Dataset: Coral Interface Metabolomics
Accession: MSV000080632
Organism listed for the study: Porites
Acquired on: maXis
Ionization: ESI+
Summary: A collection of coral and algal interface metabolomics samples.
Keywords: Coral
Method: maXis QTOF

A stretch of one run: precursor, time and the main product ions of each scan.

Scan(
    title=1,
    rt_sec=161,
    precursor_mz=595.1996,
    masses=np.array([309.0932, 310.0974, 193.0467, 277.0637, 116.0763, 123.9502, 277.0890, 327.0325, 255.0854, 249.9722, 312.0694, 201.0777, 321.1135, 524.1791, 337.1210, 381.1430, 431.2068, 273.0633, 473.1805, 186.0894, 202.0287, 219.0934, 291.0815, 367.1358, 397.1695, 256.0960, 422.0547, 446.8971, 339.0876, 323.1400, 227.0532, 397.1061, 565.0805, 327.9535, 578.1982, 185.1226]),
    heights=np.array([100, 46, 25, 17, 16, 16, 15, 14, 13, 13, 13, 13, 13, 12, 12, 12, 11, 11, 11, 11, 11, 11, 11, 11, 11, 10, 10, 10, 10, 10, 10, 10, 10, 9, 9, 9])
)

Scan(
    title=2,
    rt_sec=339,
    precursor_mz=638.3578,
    masses=np.array([365.1033, 638.3636, 366.1097, 367.1088, 282.2765, 110.0920, 328.2808, 245.0614, 294.2802, 365.3322, 301.7057, 114.1481, 263.1294, 305.1268, 338.0667, 203.0560, 245.2816, 129.0431, 363.0484, 280.1547, 150.1298, 198.1033, 566.2004]),
    heights=np.array([100, 29, 17, 14, 11, 9, 7, 6, 5, 5, 5, 5, 5, 5, 5, 4, 4, 4, 4, 4, 4, 4, 4])
)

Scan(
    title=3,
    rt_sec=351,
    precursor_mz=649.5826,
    masses=np.array([336.2861, 296.2907, 337.2886, 337.1070, 314.2990, 266.2808, 297.2958, 338.2953, 339.2481, 612.4292, 83.0872]),
    heights=np.array([100, 30, 23, 7, 6, 6, 6, 6, 5, 4, 4])
)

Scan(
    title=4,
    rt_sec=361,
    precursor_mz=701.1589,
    masses=np.array([665.1852, 701.1624, 667.1796, 666.1866, 607.1467, 361.0731, 608.1421, 609.1364, 336.2202, 383.1834, 528.2150, 82.9443, 450.7086, 385.1862, 385.0925, 643.1283, 157.0785, 413.2271, 685.3802, 511.2649, 237.1255, 312.7477, 530.2958, 558.0805, 564.2069, 699.2935, 150.0994, 235.0850, 625.1465, 346.2542, 592.2162, 663.8246, 227.1552, 256.8156, 149.0540, 359.1618]),
    heights=np.array([100, 80, 33, 23, 18, 16, 14, 13, 11, 11, 11, 11, 11, 10, 10, 10, 10, 10, 10, 10, 10, 10, 10, 10, 9, 9, 9, 9, 9, 9, 9, 9, 9, 9, 8, 8])
)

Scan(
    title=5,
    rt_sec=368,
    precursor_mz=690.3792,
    masses=np.array([356.3164, 374.3237, 268.2972, 338.3036, 357.3160, 511.3210, 510.3146, 339.3053, 198.0167, 375.3239, 339.3268, 106.0438, 183.0941, 100.0371, 215.1332, 126.0237, 189.1034, 213.0767, 588.8054, 224.8807, 257.0066, 333.2014, 406.2563, 528.3358, 118.0508, 305.1791, 197.0221, 265.0777, 381.1895, 454.2857, 357.2127, 410.2821, 516.7505, 186.0189, 311.1394, 337.0954]),
    heights=np.array([100, 46, 33, 28, 20, 17, 16, 14, 12, 12, 11, 11, 10, 10, 10, 10, 10, 9, 9, 9, 9, 9, 9, 9, 9, 9, 9, 9, 8, 8, 8, 8, 8, 8, 8, 8])
)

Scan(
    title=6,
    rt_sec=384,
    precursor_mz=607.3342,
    masses=np.array([549.3729, 492.3355, 550.3785, 266.0734, 551.3953, 238.0736, 487.3807, 549.4775, 109.1036, 250.9841, 105.0045, 313.0887, 361.2557, 485.0987, 207.1697, 240.0794, 475.3365, 107.0885, 194.1199, 86.0964, 371.1659, 223.0601, 367.1473, 493.3266, 353.2676, 465.1846, 231.0426, 443.1775, 196.1331, 389.2308, 543.8073, 231.0879, 379.1577, 127.0368, 253.2789, 193.1020]),
    heights=np.array([100, 21, 21, 20, 20, 19, 19, 18, 18, 18, 17, 16, 15, 15, 14, 14, 14, 14, 14, 14, 14, 14, 14, 14, 13, 13, 13, 13, 13, 13, 13, 13, 13, 12, 12, 12])
)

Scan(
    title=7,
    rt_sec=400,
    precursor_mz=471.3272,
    masses=np.array([471.3314, 356.1913, 231.2116, 83.0836, 179.9924, 371.2339, 414.2253, 469.3307, 95.0795, 281.2305, 117.0937, 180.0964, 199.1119, 413.2685, 227.1849, 151.1044, 305.2172, 109.0973, 163.1402, 236.1485, 105.0655, 341.1991, 133.0986, 187.1022, 255.1011, 294.2799, 328.1044, 335.2000, 173.0909, 370.2311, 196.0939, 261.1051, 424.3199, 425.1270, 357.1487, 263.1714]),
    heights=np.array([100, 16, 13, 12, 12, 12, 12, 11, 11, 10, 10, 10, 10, 10, 10, 9, 9, 9, 9, 9, 8, 8, 8, 8, 8, 8, 7, 7, 7, 7, 7, 7, 6, 6, 6, 6])
)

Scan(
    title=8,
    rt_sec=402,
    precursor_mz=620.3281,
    masses=np.array([620.3267, 286.9853, 251.1676, 437.2433, 438.2339, 169.0995, 505.2598, 225.2145, 256.8248, 422.9532, 377.3951, 537.9167, 225.0743, 210.8971, 253.1647, 402.2203, 453.3664, 348.2077, 222.9589, 410.0523, 468.0739, 111.1144, 579.2497, 80.9467, 164.1039, 262.2563, 443.2313, 191.1124, 337.1097, 149.0246, 223.1519, 355.2464, 173.0935, 581.2852, 420.2510, 270.3140]),
    heights=np.array([100, 21, 18, 17, 16, 12, 10, 10, 10, 10, 10, 10, 10, 9, 9, 9, 9, 9, 9, 9, 9, 9, 9, 8, 8, 8, 8, 8, 8, 8, 8, 8, 8, 8, 7, 7])
)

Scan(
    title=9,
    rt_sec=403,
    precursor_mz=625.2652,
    masses=np.array([625.2650, 552.2308, 581.2755, 579.2603, 580.2641, 553.2437, 551.2255, 408.9587, 479.2085, 582.2778, 184.0423, 150.1262, 480.2525, 173.0257, 566.2369, 480.2127, 357.1378, 524.2358, 430.2086, 451.1813, 535.1730, 233.2355, 326.0914, 367.2744, 595.4133, 199.1514, 471.1633, 99.0593, 270.3045, 341.1664, 349.2661, 435.2181, 581.3958, 426.1732, 567.2830, 580.4088]),
    heights=np.array([100, 27, 26, 24, 24, 21, 13, 12, 12, 11, 11, 10, 10, 10, 10, 10, 10, 10, 10, 10, 10, 9, 9, 9, 9, 9, 9, 9, 9, 9, 9, 9, 9, 9, 9, 9])
)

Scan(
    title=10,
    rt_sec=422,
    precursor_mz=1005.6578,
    masses=np.array([485.3434, 487.3587, 486.3470, 481.2606, 539.2155, 503.3717, 485.6765, 376.7777, 486.4303, 543.3230, 544.3013, 147.1041, 827.2432, 574.3231, 673.0494, 273.0566, 383.2220, 644.2567, 698.2051, 926.6008, 490.2962, 260.8965, 971.5983, 589.3602, 887.4189, 634.9509, 859.3906, 342.9677, 494.0006, 696.6092, 273.1552, 529.3345, 673.4311, 596.2621, 475.2971, 933.5363]),
    heights=np.array([100, 17, 17, 13, 13, 13, 13, 12, 12, 12, 11, 10, 10, 10, 9, 9, 9, 9, 9, 9, 9, 9, 9, 8, 8, 8, 8, 8, 8, 8, 8, 8, 8, 8, 7, 7])
)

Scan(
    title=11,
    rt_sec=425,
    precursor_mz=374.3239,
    masses=np.array([268.2979, 269.3024, 356.3111, 179.1440, 118.0518, 128.0579, 95.0813, 199.1452, 315.1545, 129.0623, 85.0997, 119.0841, 195.2093, 150.0137, 167.1454, 169.0062, 140.1053, 143.1548, 304.2172, 185.0463, 143.0834, 207.1233, 105.0673, 245.2252, 213.1081, 213.2533, 372.1338, 154.0679, 91.0636, 244.1834, 253.0979, 321.2516, 357.3210, 149.9602, 168.0616, 201.0940]),
    heights=np.array([100, 24, 13, 9, 8, 8, 8, 7, 7, 7, 7, 7, 6, 6, 6, 6, 6, 6, 6, 6, 6, 6, 6, 6, 5, 5, 5, 5, 5, 5, 5, 5, 5, 5, 5, 5])
)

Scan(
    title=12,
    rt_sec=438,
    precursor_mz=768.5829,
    masses=np.array([670.6108, 688.6282, 671.6117, 689.6292, 127.1082, 653.6105, 672.6031, 652.6055, 607.6006, 367.7868, 634.5945, 481.2681, 148.0723, 689.4806, 273.2436, 117.0419, 556.2164, 649.1224, 709.1144, 336.8249, 196.8684, 312.7836, 373.2241, 350.2283, 606.5591, 323.2574, 337.2664, 362.8247, 391.8503, 528.0676, 557.5863, 671.6877, 372.7480, 430.7007, 670.6973, 374.7349]),
    heights=np.array([100, 65, 38, 34, 31, 26, 21, 20, 18, 17, 16, 15, 15, 15, 14, 14, 13, 13, 13, 13, 12, 12, 12, 12, 12, 11, 11, 11, 11, 11, 11, 11, 11, 11, 11, 11])
)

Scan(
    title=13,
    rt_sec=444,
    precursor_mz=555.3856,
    masses=np.array([555.3870, 279.2263, 109.0946, 123.1125, 449.1780, 104.1081, 151.1388, 105.0656, 362.8900, 337.2709, 95.0854, 177.1238, 93.0418, 117.0680, 164.1093, 355.2208, 383.2302, 107.0782, 172.1118, 173.1304, 196.8103, 323.1997, 333.2707, 422.6923, 111.1187, 121.1029, 151.0435, 239.1194, 314.2648, 455.7109, 203.0870, 272.2199, 536.2775, 353.0735, 457.3717, 96.0844]),
    heights=np.array([100, 14, 11, 10, 10, 9, 8, 8, 7, 7, 7, 7, 7, 7, 7, 6, 6, 6, 6, 6, 6, 6, 6, 6, 6, 6, 6, 6, 6, 6, 6, 6, 6, 5, 5, 5])
)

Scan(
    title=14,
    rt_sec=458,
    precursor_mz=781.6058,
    masses=np.array([781.6124, 337.2675, 325.2679, 339.2794, 337.1042, 763.5836, 373.2073, 479.3064, 402.2952, 318.2025, 203.1746, 591.2535, 369.2259, 349.2510, 384.2500, 157.1008, 624.3013, 481.2783, 374.3006, 455.2494, 191.0795, 244.9737, 765.6138, 459.3459, 602.5403, 325.2983, 326.2922, 451.8737, 473.1543, 779.4687, 125.1304, 196.8714, 279.0878, 467.3563, 133.1033, 479.2448]),
    heights=np.array([100, 66, 37, 33, 27, 27, 21, 20, 17, 16, 16, 16, 16, 15, 15, 15, 15, 15, 15, 15, 14, 14, 14, 14, 14, 13, 13, 13, 13, 13, 13, 13, 13, 13, 13, 13])
)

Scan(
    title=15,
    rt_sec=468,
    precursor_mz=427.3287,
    masses=np.array([427.3276, 425.2787, 198.1014, 167.0668, 327.1271, 248.1491, 343.1015, 146.0937, 346.2718, 109.1019, 161.0957, 351.1459, 318.2782, 268.0907, 207.0902, 179.1061, 215.1019, 145.1034, 239.1754, 213.1413, 351.2726, 243.2167, 201.1657, 221.2238, 381.2957, 204.0746, 360.3279, 239.1016, 147.9981, 327.8214, 189.0194, 227.1439, 314.2938, 314.2198, 189.1643, 287.1633]),
    heights=np.array([100, 17, 16, 15, 15, 15, 15, 14, 14, 14, 13, 13, 13, 12, 12, 12, 12, 12, 12, 11, 11, 11, 11, 10, 10, 10, 10, 10, 9, 9, 9, 9, 9, 9, 9, 9])
)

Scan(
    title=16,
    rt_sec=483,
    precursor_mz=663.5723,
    masses=np.array([663.5679, 347.2623, 339.2824, 341.3033, 661.4691, 607.4125, 660.3226, 590.9512, 159.0735, 350.2003, 349.0740, 463.2843, 109.0977, 210.0876, 251.0952, 650.2724, 373.6716, 228.0165, 195.8610, 232.0688, 313.2163, 351.3321, 440.2209, 504.3866, 643.4116, 198.8603, 346.2735, 219.0530, 179.1221, 256.2592, 573.2473, 147.1143, 185.0150, 191.0226, 267.1833, 422.2521]),
    heights=np.array([100, 17, 16, 10, 9, 8, 8, 8, 7, 7, 7, 7, 7, 7, 7, 7, 6, 6, 6, 6, 6, 6, 6, 6, 6, 6, 6, 6, 6, 6, 6, 6, 6, 6, 6, 6])
)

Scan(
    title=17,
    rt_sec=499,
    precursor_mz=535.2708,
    masses=np.array([535.2695, 507.2717, 448.2260, 435.2500, 506.2258, 508.2809, 433.2053, 515.2430, 436.2587, 205.1946, 318.2740, 533.2471, 505.2464, 311.1785, 102.0896, 419.2029, 203.0871, 419.2745, 153.0339, 233.8220, 239.0796, 248.1298, 436.3620, 293.0984, 299.3148, 179.1802, 195.0962, 434.9886, 463.2810, 477.2198, 135.1086, 145.0644, 207.0955, 353.2941, 533.4137, 101.0678]),
    heights=np.array([100, 24, 12, 9, 8, 7, 6, 5, 4, 4, 4, 4, 4, 4, 4, 4, 4, 4, 4, 4, 4, 4, 4, 3, 3, 3, 3, 3, 3, 3, 3, 3, 3, 3, 3, 3])
)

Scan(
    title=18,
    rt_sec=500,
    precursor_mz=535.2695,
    masses=np.array([535.2697, 507.2712, 433.1949, 448.2231, 101.0698, 479.3541, 190.0890, 206.0513, 271.1190, 359.2448, 135.1155, 207.0799, 450.2657, 177.1211, 407.2762, 533.2578, 209.0769, 256.1153, 262.2503, 517.0447, 139.0747, 480.6563, 229.1640, 275.1567, 463.2830, 219.8652, 374.1549, 244.9490, 354.2997, 179.1030, 229.0557, 287.1221, 198.1232, 340.1868, 518.3745, 276.2922]),
    heights=np.array([100, 30, 23, 22, 16, 13, 13, 13, 13, 13, 13, 13, 13, 12, 12, 12, 12, 12, 12, 12, 12, 12, 11, 11, 11, 11, 11, 10, 10, 10, 10, 10, 10, 10, 10, 10])
)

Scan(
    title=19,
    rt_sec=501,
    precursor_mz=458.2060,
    masses=np.array([376.2819, 206.1165, 377.2828, 458.2042, 456.2164, 205.1528, 95.0846, 107.0835, 145.0979, 208.0930, 237.1612, 361.2661, 122.0542, 217.9991, 340.3093, 143.0873, 292.2174, 113.0001, 267.1989, 397.3560, 313.1698, 209.1099, 175.1405, 125.0705, 191.1759, 132.0894, 169.0714, 231.1001, 315.2029, 202.1221, 424.1790, 150.0970, 269.1554, 155.0843, 181.0610, 362.2767]),
    heights=np.array([100, 31, 31, 28, 22, 19, 18, 18, 18, 15, 14, 14, 12, 12, 12, 11, 11, 11, 11, 11, 10, 10, 10, 10, 10, 10, 10, 10, 10, 10, 10, 10, 10, 9, 9, 9])
)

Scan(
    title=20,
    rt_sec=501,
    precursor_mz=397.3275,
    masses=np.array([397.3271, 171.1222, 119.0820, 173.1042, 48.9152, 135.0508, 117.0723, 201.1595, 148.1114, 199.1459, 149.0880, 303.8612, 195.0989, 263.9851, 82.9443, 168.0571, 282.9337, 381.1743, 295.1574, 133.0965, 395.2997, 251.1827, 266.1017, 191.1182, 211.0909, 97.0984, 213.1118, 230.1341, 353.1556, 354.2773, 379.7668, 156.0860, 222.1704, 148.1308, 320.7611, 395.3336]),
    heights=np.array([100, 22, 18, 17, 17, 15, 15, 14, 14, 13, 13, 13, 12, 12, 12, 12, 11, 11, 11, 11, 10, 10, 10, 9, 9, 9, 9, 9, 9, 9, 9, 8, 8, 8, 7, 6])
)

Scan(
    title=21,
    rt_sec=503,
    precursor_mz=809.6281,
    masses=np.array([479.3118, 480.3174, 353.3023, 481.3272, 357.2404, 479.2637, 379.3045, 146.0336, 249.0956, 434.9892, 481.2688, 212.9961, 82.9445, 419.3280, 445.3238, 256.8289, 520.3873, 375.3294, 390.2560, 397.3348, 432.6829, 371.2428, 462.1465, 312.9769, 479.4030, 327.2275, 330.3888, 399.3167, 664.2512, 359.2540, 398.3322, 483.2848, 487.1116, 420.2934, 429.3565, 498.3246]),
    heights=np.array([100, 48, 46, 13, 11, 8, 7, 7, 7, 6, 6, 6, 6, 6, 6, 6, 6, 5, 5, 5, 5, 5, 5, 5, 5, 5, 5, 5, 5, 5, 5, 5, 5, 5, 5, 5])
)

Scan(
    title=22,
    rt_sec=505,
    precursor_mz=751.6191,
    masses=np.array([353.3048, 354.2997, 378.7952, 483.7018, 339.2886, 430.6965, 372.7458, 434.6980, 429.7363, 427.7301, 428.6985, 223.1018, 488.6510, 357.2545, 431.3353, 749.5103, 413.3067, 140.0705, 397.3193, 354.0604, 409.3370, 83.0765, 249.0042, 337.0855, 168.0396, 640.3632, 174.7875, 258.8192, 412.2823, 421.3366, 480.4038, 254.8197, 241.0693, 253.1052, 320.7755, 489.6897]),
    heights=np.array([100, 29, 16, 14, 13, 13, 12, 12, 12, 11, 11, 11, 11, 11, 11, 11, 10, 10, 10, 10, 10, 10, 10, 10, 10, 10, 9, 9, 9, 9, 9, 9, 9, 9, 9, 9])
)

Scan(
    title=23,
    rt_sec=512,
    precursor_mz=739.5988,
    masses=np.array([739.6022, 376.2845, 362.8296, 364.8250, 314.7849, 116.0691, 366.8200, 369.7757, 254.8224, 312.7794, 435.3671, 353.3069, 367.7780, 372.7304, 423.3104, 332.3030, 365.7787, 290.9687, 360.8326, 94.0571, 114.0551, 228.1785, 256.8207, 376.3313, 737.0193, 402.3214, 417.8208, 419.8392, 482.2537, 251.1548, 399.3286, 511.3200, 255.8740, 401.2734, 463.2068, 502.6108]),
    heights=np.array([100, 46, 36, 35, 33, 24, 21, 20, 18, 18, 18, 18, 17, 17, 17, 16, 16, 16, 15, 15, 15, 15, 14, 14, 13, 13, 13, 13, 13, 13, 13, 13, 12, 12, 12, 12])
)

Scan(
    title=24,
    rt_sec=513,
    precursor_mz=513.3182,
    masses=np.array([513.3196, 511.3351, 159.1210, 181.0587, 168.0373, 470.2276, 367.3083, 443.3837, 169.0743, 151.0194, 201.1628, 297.2210, 105.0699, 136.0880, 485.7876, 242.8571, 178.1177, 356.8645, 133.1014, 506.5003, 109.0997, 186.1008, 328.2965, 152.0153, 256.2661, 455.2876, 189.1259, 337.0962, 388.6868, 432.1952, 141.1008, 213.9401, 348.8622, 494.3602, 255.2354, 287.2339]),
    heights=np.array([100, 16, 9, 9, 9, 9, 9, 9, 9, 8, 8, 8, 8, 8, 8, 8, 8, 8, 7, 7, 7, 7, 7, 7, 7, 7, 6, 6, 6, 6, 6, 6, 6, 6, 6, 6])
)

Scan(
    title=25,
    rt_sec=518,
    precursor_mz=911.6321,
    masses=np.array([467.3116, 468.3139, 467.3664, 469.3186, 467.4030, 447.6704, 301.1743]),
    heights=np.array([100, 42, 10, 9, 5, 4, 4])
)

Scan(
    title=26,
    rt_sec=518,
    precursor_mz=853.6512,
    masses=np.array([467.3113, 468.3135, 409.3298, 469.3198, 588.5729, 432.7048, 590.5936, 687.3950, 99.0434, 349.1841, 559.2686, 168.0336, 127.0389, 189.1116, 333.1178, 450.2524, 469.7012, 485.2997, 406.9467, 254.8122, 198.8708, 199.1568, 379.3131, 399.2439, 670.1642, 337.1062, 532.6095, 547.6519, 664.3259, 403.2218, 497.3401, 477.1972, 494.4925, 513.3126, 180.8763, 385.1389]),
    heights=np.array([100, 66, 53, 18, 16, 15, 12, 11, 10, 10, 10, 10, 9, 9, 9, 9, 9, 9, 9, 9, 8, 8, 8, 8, 8, 8, 8, 8, 8, 8, 8, 8, 8, 8, 8, 8])
)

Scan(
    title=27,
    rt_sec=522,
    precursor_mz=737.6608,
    masses=np.array([393.3339, 394.3350, 367.3177, 368.3265, 364.8195, 367.7916, 307.8270, 337.1044, 395.3464, 379.3132, 339.2829, 362.8268, 280.1614, 369.7913, 360.8662, 465.8770, 309.8327, 463.3765, 381.3212, 265.1067, 514.0378, 487.0748, 258.8117, 341.1990, 364.1856, 393.4144, 558.5072, 701.1705, 374.0082, 238.2714, 271.1710, 368.8362, 400.1221, 424.2707, 541.2646, 468.3278]),
    heights=np.array([100, 37, 24, 20, 17, 17, 16, 16, 15, 11, 11, 11, 11, 11, 10, 10, 9, 9, 9, 9, 9, 9, 8, 8, 8, 8, 8, 8, 8, 8, 8, 8, 8, 8, 8, 8])
)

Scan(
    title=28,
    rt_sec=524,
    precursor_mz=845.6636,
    masses=np.array([401.3401, 402.3494, 383.3250, 449.3538, 384.3441, 365.3240, 385.3135, 256.8134, 393.3323, 187.1460, 304.8913, 454.3371, 448.3443, 442.1990, 210.8109, 365.3557, 139.0770, 442.3663, 477.2457, 541.2980, 400.3137, 512.3275, 527.7036, 702.4988, 211.1062, 377.0252, 316.1637, 356.2032, 157.0985, 242.8318, 89.0585, 243.8490, 360.9197, 361.3882, 443.2112, 332.7230]),
    heights=np.array([100, 43, 32, 15, 15, 14, 14, 13, 12, 11, 11, 11, 10, 10, 10, 10, 10, 9, 9, 9, 9, 9, 9, 9, 9, 9, 9, 9, 8, 8, 8, 8, 8, 8, 8, 8])
)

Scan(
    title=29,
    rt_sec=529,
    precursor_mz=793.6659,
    masses=np.array([367.3194, 368.3194, 365.3010, 449.3447, 184.0711, 482.9994, 327.1224, 162.2123, 202.1277, 340.1903, 367.3702, 369.3855, 291.9794, 337.1125, 447.3319, 258.8776, 301.2849, 334.1892, 367.9552, 214.0907, 313.2189, 341.1611, 650.3768, 364.2961, 196.8660, 208.0031, 468.3516, 497.3690, 276.1467, 172.0517, 211.0389, 369.3140, 405.2005, 456.3644, 477.3018, 336.9058]),
    heights=np.array([100, 41, 15, 10, 10, 7, 7, 7, 7, 6, 6, 6, 6, 6, 6, 5, 5, 5, 5, 5, 5, 5, 5, 5, 5, 5, 5, 5, 5, 5, 5, 5, 5, 5, 5, 5])
)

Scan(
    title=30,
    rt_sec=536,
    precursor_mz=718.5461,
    masses=np.array([524.5026, 542.5103, 256.2636, 506.4962, 507.4992, 543.5169, 525.5065, 526.5021, 540.4942, 268.2625, 233.2632, 345.0042, 233.2207, 481.3042, 700.5389, 343.0107, 300.2547, 121.0987, 190.0564, 203.1043, 457.0408, 179.1751, 272.2597, 487.2474, 162.0912, 186.0736, 250.2451, 305.1695, 344.2768, 405.3014, 203.2602, 215.0346, 221.0698, 302.1765, 361.1317, 249.1645]),
    heights=np.array([100, 42, 30, 23, 22, 21, 21, 15, 15, 14, 12, 12, 12, 11, 11, 11, 10, 10, 10, 10, 10, 10, 10, 9, 9, 9, 9, 9, 9, 9, 8, 8, 8, 8, 8, 8])
)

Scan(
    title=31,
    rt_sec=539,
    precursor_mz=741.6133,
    masses=np.array([741.6101, 369.7832, 367.7876, 380.3135, 439.3817, 258.8138, 420.7784, 370.7520, 364.8214, 123.1151, 564.4985, 367.8448, 479.3628, 256.8188, 314.7754, 205.0151, 378.2961, 470.8292, 394.3224, 184.0774, 316.7683, 276.7914, 126.0729, 237.0704, 473.7863, 423.7452, 455.3587, 527.4615, 549.0817, 175.0477, 425.7343, 95.0874, 209.1229, 417.8224, 440.4101, 423.8169]),
    heights=np.array([100, 40, 39, 37, 24, 24, 24, 21, 21, 19, 18, 16, 16, 15, 15, 15, 15, 15, 14, 14, 14, 13, 13, 13, 13, 13, 13, 13, 13, 12, 12, 12, 12, 12, 12, 12])
)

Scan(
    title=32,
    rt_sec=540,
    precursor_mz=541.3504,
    masses=np.array([541.3489, 483.2889, 539.4102, 223.0634, 123.0359, 475.3806, 539.2516, 485.3598, 184.8840, 202.1083, 459.3300, 132.0895, 146.1104, 320.2242, 209.0800, 313.7826, 497.3078, 521.4075, 401.3529, 442.3793, 506.3567, 101.0579, 147.0827, 223.0966, 414.2669, 377.1761, 295.1202, 481.2674, 499.0027, 147.0128, 293.1837, 337.2202, 481.3546, 529.2168, 268.3052, 346.7894]),
    heights=np.array([100, 18, 15, 14, 14, 14, 14, 14, 13, 13, 13, 12, 12, 12, 11, 11, 11, 11, 11, 11, 11, 11, 10, 10, 10, 10, 10, 10, 10, 9, 9, 9, 9, 9, 9, 9])
)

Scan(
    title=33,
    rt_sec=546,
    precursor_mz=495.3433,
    masses=np.array([495.3401, 465.2950, 437.3024, 131.0812, 245.1073, 82.9441, 122.1001, 395.3289, 449.0508, 124.0475, 463.2351, 187.0803, 201.0436, 397.3751, 351.2784, 169.0039, 269.2821, 345.1577, 252.1820, 355.1714, 195.0874, 295.2525, 493.2803, 154.0608, 169.0556, 235.1314, 309.2485, 474.4304, 417.2733, 137.0563, 363.1696, 151.1165, 217.1994, 492.4065, 168.0567, 379.3013]),
    heights=np.array([100, 21, 21, 16, 15, 12, 12, 12, 11, 11, 11, 10, 10, 10, 10, 10, 10, 10, 10, 10, 9, 9, 9, 9, 9, 9, 9, 9, 9, 9, 9, 8, 8, 8, 8, 8])
)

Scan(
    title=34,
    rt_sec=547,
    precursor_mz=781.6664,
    masses=np.array([381.3326, 382.3394, 175.9560, 62.9493, 376.2104, 169.0762, 451.8396, 278.0922, 262.2659, 270.7913, 145.1216, 495.3930, 157.1156, 191.0739, 233.1410, 222.1403, 255.1073, 185.0439, 207.0979, 345.8043, 132.0960, 375.3048, 421.3275, 224.0228, 383.3786, 426.8295, 165.1138, 221.0395, 326.1089, 381.3948, 190.9915, 726.5037, 363.2377, 556.1980, 280.1546, 310.8972]),
    heights=np.array([100, 19, 13, 11, 11, 10, 10, 10, 10, 10, 10, 10, 10, 10, 10, 10, 10, 9, 9, 9, 9, 9, 9, 8, 8, 8, 8, 8, 8, 8, 8, 8, 8, 8, 8, 8])
)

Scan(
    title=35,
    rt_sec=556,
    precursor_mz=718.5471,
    masses=np.array([524.5035, 542.5101, 286.2708, 525.5083, 256.2609, 526.5082, 183.9941, 238.2545, 347.9507, 543.5190, 506.4901, 472.5547, 641.1489, 343.0091, 411.3550, 251.1674, 234.0777, 285.2964, 159.0708, 184.0707, 238.2875, 416.7064, 365.2422, 387.0775, 490.2843, 612.5032, 232.9689, 279.1882, 295.1647, 362.6747, 451.3512, 529.3405, 293.9978, 394.7298, 436.6989, 486.3001]),
    heights=np.array([100, 54, 50, 44, 41, 26, 24, 23, 22, 21, 18, 17, 16, 15, 15, 15, 15, 15, 15, 15, 14, 14, 13, 13, 13, 13, 13, 13, 13, 13, 13, 13, 13, 13, 13, 13])
)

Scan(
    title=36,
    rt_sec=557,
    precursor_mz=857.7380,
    masses=np.array([429.3708, 430.3772, 431.3483, 429.4221, 451.3596, 532.6202, 217.1533, 125.1263, 437.3306, 486.6560, 840.4827, 254.8258, 590.5576, 762.7285, 233.1904, 393.9640, 390.1184, 467.3103, 479.7293, 123.1230, 380.7947, 481.7274, 123.0734, 427.4020, 272.2204, 626.4059, 174.0159, 271.1980, 389.3100, 434.6948, 739.1741, 196.8664, 463.2752, 488.6523, 380.1394, 430.4445]),
    heights=np.array([100, 34, 20, 19, 18, 15, 13, 13, 12, 12, 12, 12, 12, 12, 11, 11, 11, 11, 11, 11, 11, 11, 11, 11, 11, 11, 10, 10, 10, 10, 10, 10, 10, 10, 10, 10])
)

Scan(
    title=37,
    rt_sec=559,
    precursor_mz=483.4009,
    masses=np.array([483.4008, 168.0624, 139.1473, 161.0901, 451.1981, 80.9432, 195.1349, 165.1677, 423.3216, 465.2702, 157.1059, 242.8440, 123.1194, 297.2133, 208.0587, 184.8873, 452.2459, 140.0681, 273.1816, 337.0991, 465.3345, 131.0813, 178.1702, 210.0264, 310.3230, 133.0988, 401.3282, 149.0806, 138.0637, 221.1159, 291.0189, 112.0742, 366.1918, 481.2751, 151.0116, 422.3528]),
    heights=np.array([100, 33, 14, 14, 14, 13, 13, 13, 12, 12, 12, 12, 12, 11, 11, 11, 11, 10, 10, 10, 10, 10, 10, 10, 10, 10, 10, 9, 9, 9, 9, 9, 9, 8, 8, 8])
)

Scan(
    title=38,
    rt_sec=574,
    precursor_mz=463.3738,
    masses=np.array([463.3698, 235.9307, 461.3694, 79.0551, 119.0859, 162.0534, 121.1032, 373.1990, 104.0110, 461.2968, 149.0253, 180.0625, 265.1984, 367.8153, 134.9865, 126.1023, 143.0843, 311.2808, 347.2083, 379.1482, 222.1324, 243.2043, 181.1632, 375.3566, 376.0193, 262.8533, 140.9026, 305.1664, 407.2451, 133.0946, 242.2844, 147.0106, 351.1831, 355.0606, 179.0821, 338.0937]),
    heights=np.array([100, 72, 65, 65, 65, 64, 61, 59, 55, 55, 53, 53, 52, 52, 50, 50, 50, 49, 48, 48, 47, 47, 46, 43, 43, 42, 41, 39, 39, 38, 37, 36, 36, 36, 33, 33])
)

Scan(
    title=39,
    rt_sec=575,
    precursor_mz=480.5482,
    masses=np.array([480.5501, 121.1010, 111.1106, 371.3692, 109.0997, 242.2842, 298.1951, 228.2293, 411.3954, 451.2499, 386.3817, 339.1543, 166.0482, 157.0141, 175.1454, 236.2391, 381.0858, 97.0986, 100.1169, 183.1000, 409.2130, 337.1511, 366.1585, 308.1599, 95.0837, 256.2585, 105.0638, 337.1019, 310.1313, 444.3846, 251.1013, 138.9015, 241.0419, 242.8601, 422.3744, 164.0815]),
    heights=np.array([100, 18, 17, 16, 15, 15, 15, 15, 14, 14, 14, 14, 14, 13, 13, 13, 13, 13, 13, 13, 13, 13, 13, 12, 12, 12, 12, 12, 12, 12, 11, 11, 11, 11, 11, 11])
)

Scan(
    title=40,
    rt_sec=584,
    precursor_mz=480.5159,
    masses=np.array([480.5148, 256.2590, 256.2960, 95.0794, 469.7911, 111.1080, 244.2892, 435.7213, 143.0764, 144.1484, 214.2532, 242.2800, 109.0992, 416.3841, 147.1087, 243.3084, 111.0870, 326.3564, 426.0861, 89.0564, 93.0683, 292.1656, 139.1446, 254.2379, 255.1103, 138.9079, 155.0096, 229.1514, 257.1528, 382.2569, 451.2647, 478.3634, 98.0683, 151.0382, 462.2854, 85.0374]),
    heights=np.array([100, 17, 10, 9, 8, 7, 7, 7, 7, 7, 7, 7, 7, 7, 6, 6, 6, 6, 6, 6, 6, 6, 6, 6, 6, 5, 5, 5, 5, 5, 5, 5, 5, 5, 5, 5])
)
